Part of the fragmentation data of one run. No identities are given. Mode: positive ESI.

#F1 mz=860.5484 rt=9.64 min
378.1911 8
415.1750 24
416.1835 6
471.2412 21
472.2365 6
527.2990 23
528.3120 4
563.2275 9
564.2241 4
619.2921 6
800.5258 18
801.5261 7
858.5309 8
860.5458 100

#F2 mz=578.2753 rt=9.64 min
207.1380 100
208.1397 20
251.0423 19
255.1819 16
266.1646 25
299.1646 34
300.1652 15
316.0829 16
356.1185 60
434.1377 24
522.2114 62
522.2847 17
523.2218 40
524.2338 21

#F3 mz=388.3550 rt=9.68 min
225.0434 22
260.0772 10
281.0519 11
283.1519 12
299.0747 26
304.1688 100
305.1763 16
306.1682 16
306.1931 12
308.2892 10
343.2071 18
386.1861 13
386.2554 48
388.3588 25

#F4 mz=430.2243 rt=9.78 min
167.9937 12
169.9906 13
177.1586 8
181.0576 6
207.1400 6
215.1071 9
233.2259 8
262.1827 7
290.1008 6
348.1898 7
427.3037 9
427.4140 7
428.3862 7
430.2221 100

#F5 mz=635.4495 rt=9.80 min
257.2271 18
263.1038 6
279.0458 7
327.1163 7
399.2698 13
406.2953 8
464.3098 10
466.1446 11
516.1936 7
521.3041 17
522.3192 12
523.3213 17
633.4332 25
635.4460 100

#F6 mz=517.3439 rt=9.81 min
181.0547 4
189.1656 5
251.0461 36
252.0470 7
299.0587 8
300.0613 3
307.1093 77
308.1089 9
363.1702 100
363.4498 5
364.1775 11
419.2382 12
463.3481 3
515.3522 4

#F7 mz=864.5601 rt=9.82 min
248.0310 6
268.0562 9
342.1673 4
420.2029 4
450.1934 4
561.4878 100
562.4920 20
563.4999 6
633.4324 4
791.5768 5
861.2154 4
861.5416 11
861.7164 4
862.5453 6

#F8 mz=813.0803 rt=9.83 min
184.0773 54
186.1223 63
291.2180 58
362.1563 59
380.1718 100
389.2528 61
447.2982 61
505.3313 97
563.3829 48
621.4488 36
679.4603 90
737.5138 66
810.6033 74
811.5693 49

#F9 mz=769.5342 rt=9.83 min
184.0701 24
277.1580 19
317.2181 19
335.1461 22
345.2150 58
346.2220 24
361.2084 24
388.2466 100
389.2055 86
391.2082 21
421.2615 29
477.3165 36
598.3949 17
769.5300 71

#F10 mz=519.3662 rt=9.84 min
251.0475 89
270.0553 8
293.0785 12
307.1210 13
363.1707 41
364.1831 11
365.1809 12
377.1814 17
378.1880 8
407.2396 56
408.2426 30
408.2789 11
430.0877 8
519.3641 100

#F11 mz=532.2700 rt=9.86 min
236.2112 8
238.1046 18
239.1448 42
240.1449 15
262.1529 8
267.1705 8
316.0836 40
363.1792 9
372.1537 8
377.1804 9
420.1488 16
476.1996 42
477.2057 21
532.2675 100

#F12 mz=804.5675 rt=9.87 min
233.1770 64
331.2156 29
367.2675 43
407.3038 30
447.2875 54
448.3029 52
467.3447 28
505.3330 45
599.5038 37
621.4154 29
679.4634 67
795.5488 32
801.5727 100
802.5563 68

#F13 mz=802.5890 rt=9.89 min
233.1755 58
306.1342 43
367.1862 37
389.2502 66
425.3211 55
447.2922 80
505.3363 100
589.5539 85
599.5129 85
600.5078 66
621.4154 100
679.4724 54
737.5002 36
800.5911 72

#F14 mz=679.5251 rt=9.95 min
279.1334 22
335.1900 7
363.2595 9
391.2614 100
392.2614 30
409.2633 23
465.3324 10
483.3465 16
521.3981 24
522.4011 8
567.3980 10
595.4719 36
596.4608 10
679.5264 9

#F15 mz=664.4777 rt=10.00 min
306.1362 8
336.2146 14
351.2625 10
380.2100 19
440.2238 30
492.3343 22
508.3575 9
510.3458 8
552.3514 100
553.3553 19
554.3578 9
622.4615 8
662.4738 11
664.4755 79

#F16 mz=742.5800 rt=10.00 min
225.0467 26
227.0465 20
239.0975 24
276.2692 100
277.2687 30
281.0512 36
299.0591 54
300.0582 20
341.0195 32
355.0703 21
359.0305 58
415.0408 33
544.5043 22
603.5479 19

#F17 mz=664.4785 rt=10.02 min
257.2282 12
306.1407 9
334.1995 13
351.2679 10
380.2035 20
397.2426 10
440.2255 21
492.3358 29
508.3605 8
552.3522 58
553.3639 18
661.4688 8
662.4681 9
664.4785 100

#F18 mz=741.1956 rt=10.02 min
225.0440 32
239.0979 47
267.0005 40
276.2682 100
281.0537 48
285.0075 40
299.0618 86
341.0264 29
355.0753 36
359.0267 63
596.4791 42
597.4839 37
599.4998 40
603.5390 42

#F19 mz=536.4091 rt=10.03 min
176.0728 14
191.1400 12
220.0926 25
234.1127 16
251.0442 20
257.1138 12
282.2779 29
291.0975 100
330.2060 14
373.1772 38
406.3079 37
436.3153 30
454.3305 60
506.3997 18

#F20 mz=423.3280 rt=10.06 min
179.0553 7
181.0681 24
182.0681 7
223.1168 37
224.1205 8
237.1297 52
239.1237 7
293.1966 21
311.2001 13
335.2440 41
336.2539 6
337.2504 8
405.3237 8
423.3284 100

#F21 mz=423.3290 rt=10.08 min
168.0022 15
171.1202 10
195.0893 28
223.1152 21
237.1273 18
238.1344 15
259.2081 18
267.1703 10
293.1944 29
312.2203 14
313.2393 14
335.2387 29
337.2446 9
423.3278 100

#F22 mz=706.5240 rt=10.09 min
324.1480 7
370.1495 4
418.2566 12
438.2840 6
464.2625 10
482.2718 19
483.2763 6
548.3861 5
550.4034 6
563.5001 6
594.3988 68
595.4006 20
596.4097 7
706.5233 100

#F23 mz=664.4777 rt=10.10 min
193.1213 7
257.2280 33
260.1268 12
278.1377 8
303.2329 20
324.1426 8
380.2043 9
492.3264 12
510.3466 7
548.3973 7
552.3514 63
553.3599 16
662.4956 41
664.4771 100

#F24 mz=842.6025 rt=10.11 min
186.1234 33
215.1624 34
233.1821 35
291.2130 74
339.0966 34
365.1605 31
389.2618 33
563.2305 100
563.3775 55
564.2391 42
619.2913 62
620.2823 54
621.4102 48
737.5081 32

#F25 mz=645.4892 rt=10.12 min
177.0886 100
193.1208 57
265.1759 41
266.1820 10
276.1563 14
286.1410 34
304.1557 16
309.2026 50
337.2342 34
378.2265 31
398.2954 9
406.2227 11
469.3491 25
490.3518 10

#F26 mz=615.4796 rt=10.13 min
177.0877 100
177.1310 6
178.0892 12
191.1056 5
193.1193 73
194.1172 9
309.2030 30
325.2291 6
337.2353 52
338.2375 7
357.0657 5
469.3508 22
470.3534 6
497.3781 11

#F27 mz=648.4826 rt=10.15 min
190.1215 29
193.1198 20
226.1217 15
286.1430 72
287.1467 25
304.1534 32
322.1638 26
332.2201 14
360.2181 13
378.2286 100
379.2326 21
406.2203 47
490.3402 13
646.2531 50

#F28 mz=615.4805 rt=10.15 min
177.0887 96
193.1198 100
194.1261 12
195.0649 28
197.0813 16
223.0573 37
241.0679 32
265.1797 13
300.0707 12
309.2021 26
337.2321 39
469.3490 22
497.3797 18
612.4021 10

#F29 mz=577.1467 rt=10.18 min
187.1122 36
188.1147 6
215.1826 11
229.1608 7
243.1735 34
244.1762 5
261.1328 7
354.0971 21
355.1047 7
382.1655 11
410.1615 100
411.1630 27
412.1608 18
466.3151 4

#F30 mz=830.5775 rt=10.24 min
288.1622 3
295.1131 2
297.1330 4
304.1617 3
332.1516 3
334.1653 10
335.1693 6
352.1753 3
599.4965 3
718.4563 3
770.5607 6
771.5507 8
828.5673 14
830.5734 100

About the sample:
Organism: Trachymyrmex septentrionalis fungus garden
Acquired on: maXis
Study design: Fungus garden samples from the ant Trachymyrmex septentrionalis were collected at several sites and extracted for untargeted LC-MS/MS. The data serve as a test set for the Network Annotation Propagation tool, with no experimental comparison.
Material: fungus garden
Extract: dichloromethane/methanol
Method: C18 reversed phase, ESI, maXis Q-TOF
Project: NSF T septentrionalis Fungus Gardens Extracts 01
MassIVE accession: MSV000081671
